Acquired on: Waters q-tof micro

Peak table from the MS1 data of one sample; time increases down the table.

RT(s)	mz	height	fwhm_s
33	90.055	3.1e3	1
33	173.081	2.7e3	3
33	204.123	2.4e3	2
33	261.086	1.5e3	2
33	280.092	9.3e3	2
33	221.019	2.6e3	2
34	146.118	4.5e3	3
34	144.048	4.1e3	1
34	140.068	2.9e3	2
34	265.112	2.6e3	2
34	679.511	2.2e3	2
34	566.429	2.0e3	2
34	122.072	1.0e4	2
34	131.118	3.3e3	2
34	160.035	2.8e3	2
34	160.133	2.4e3	3
34	156.043	3.6e3	2
34	85.029	2.7e3	2
34	321.131	1.9e3	2
34	187.097	4.4e3	3
34	239.148	1.8e3	5
34	296.066	5.9e3	4
34	202.180	3.5e3	2
34	277.105	3.0e3	2
34	261.131	2.1e3	2
34	176.009	1.9e3	2
35	260.186	7.7e3	3
35	176.066	2.8e3	2
35	217.104	1.6e3	2
35	152.071	2.8e3	2
35	133.084	2.1e3	4
35	192.041	1.3e3	2
35	170.081	1.7e3	3
35	136.062	1.7e3	3
35	132.102	2.5e3	3
35	130.086	1.4e3	2
35	86.097	1.4e3	4
35	288.216	1.9e3	2
36	188.071	1.4e3	4
36	585.376	1.3e3	2
36	226.181	1.4e3	2
37	120.089	1.7e3	2
37	485.359	4.8e3	3
37	120.081	4.2e3	6
37	243.183	2.0e3	4
38	193.138	1.5e3	3
38	302.197	1.4e3	3
38	186.222	2.6e3	3
38	266.153	1.7e3	3
39	250.179	3.4e3	3
39	175.149	2.1e3	3
39	228.197	2.5e3	3
41	471.306	2.4e3	3
41	460.271	2.0e3	4
41	415.213	3.5e3	3
42	123.059	1.9e3	2
45	365.279	1.8e3	3
45	240.233	3.5e3	4
45	381.252	3.0e3	3
45	343.295	1.8e3	3
45	365.275	1.7e3	3
46	280.137	1.8e3	3
47	200.239	2.7e3	4
47	301.285	1.9e3	2
47	452.323	8.9e3	3
47	435.295	5.9e3	3
47	505.224	1.7e3	3
48	317.197	6.5e3	3
48	480.353	1.5e3	3
48	457.275	1.4e3	3
50	214.254	7.6e3	3
50	526.865	1.6e3	2
51	230.249	1.6e3	4
51	653.298	3.3e3	4
51	691.258	8.8e3	3
51	670.328	8.3e3	4
51	698.357	3.5e3	4
51	526.362	2.5e3	4
51	675.282	2.3e3	2
51	711.354	2.8e3	3
51	697.344	1.7e3	2
52	512.415	1.8e3	2
52	468.390	2.3e3	4
52	693.259	1.4e3	3
53	372.311	4.7e3	3
54	301.142	5.0e3	4
56	448.343	4.4e3	3
57	474.357	1.5e3	2
57	228.269	6.6e3	3
57	494.325	1.8e3	4
58	424.344	4.7e3	5
58	424.340	4.2e3	2
58	474.351	1.5e3	1
59	332.332	3.8e3	3
59	441.189	2.6e3	3
59	425.214	2.2e3	2
60	520.342	1.5e3	4
62	185.118	5.3e3	3
62	450.359	2.8e3	4
62	309.203	1.8e3	4
62	332.328	1.5e3	2
62	450.355	2.5e3	2
63	288.288	1.7e3	3
63	288.291	2.8e3	3
66	466.328	1.5e3	3
66	450.353	1.4e3	4
67	732.545	1.5e3	2
67	476.372	2.8e3	3
67	688.516	1.6e3	3
68	284.331	2.9e3	3
68	402.350	1.4e3	2
69	644.492	2.9e3	2
69	427.361	1.0e4	4
69	228.232	4.3e3	3
70	280.097	2.8e3	3
70	600.467	2.9e3	3
70	428.363	1.9e3	3
70	104.107	1.6e3	5
71	556.441	2.8e3	3
72	402.357	4.4e3	3
72	512.414	4.1e3	3
73	352.320	1.4e3	3
73	451.355	1.5e3	1
73	695.363	1.1e4	3
73	659.287	9.1e3	4
73	434.339	2.9e3	5
73	468.389	2.6e3	4
73	710.393	2.5e3	4
73	451.362	1.6e3	2
74	676.264	5.9e3	4
74	681.342	4.0e3	4
74	452.371	2.3e3	4
74	256.301	3.7e3	4
75	407.337	4.5e3	3
75	338.341	1.5e3	14
77	363.311	4.2e3	3
77	480.344	7.9e3	3
78	695.373	2.1e3	1
79	319.283	2.2e3	2
80	506.359	1.5e3	7
80	614.487	1.5e3	3
81	482.361	8.0e3	3
81	570.458	1.6e3	4
82	330.337	7.6e3	2
82	526.434	2.2e3	3
83	508.375	2.5e3	2
83	621.315	1.3e3	3
85	1148.313	4.2e3	3
85	863.589	2.1e3	2
85	482.405	1.4e3	3
85	563.660	6.5e3	2
85	582.393	4.9e3	2
85	866.607	3.0e3	3
85	563.803	2.4e3	2
85	563.634	2.2e3	2
85	482.359	1.9e3	1
85	1163.792	3.7e3	2
85	301.188	2.4e3	4
85	104.108	3.0e3	5
85	647.376	2.0e3	2
85	545.409	2.4e3	3
86	295.300	1.4e3	2
86	338.343	1.4e3	5
87	653.390	5.6e3	6
87	421.352	1.5e3	3
87	669.362	1.6e3	3
88	428.375	8.1e3	3
88	377.326	2.1e3	4
89	429.375	1.3e3	2
90	454.390	1.5e3	3
92	326.307	3.9e3	3
93	526.375	1.4e3	3
93	436.355	4.0e3	3
94	256.264	2.1e3	3
95	363.181	1.5e3	3
95	550.386	1.4e3	4
96	266.151	3.3e3	5
96	191.143	2.5e3	3
97	193.159	8.5e3	3
97	211.170	3.5e3	3
97	147.117	2.1e3	3
97	107.086	1.4e3	3
97	181.160	1.4e3	3
97	221.176	7.8e3	4
97	237.150	6.5e3	3
97	362.304	4.2e3	3
97	210.185	3.5e3	3
97	95.086	2.6e3	2
97	119.086	1.8e3	3
97	133.102	1.7e3	3
97	430.359	1.6e3	3
97	431.384	8.7e3	3
97	173.133	6.6e3	3
97	209.154	3.6e3	3
97	422.267	2.3e3	3
97	81.019	1.7e3	3
97	198.185	1.7e3	3
97	149.132	1.6e3	4
97	266.172	7.2e3	3
97	226.180	3.8e3	3
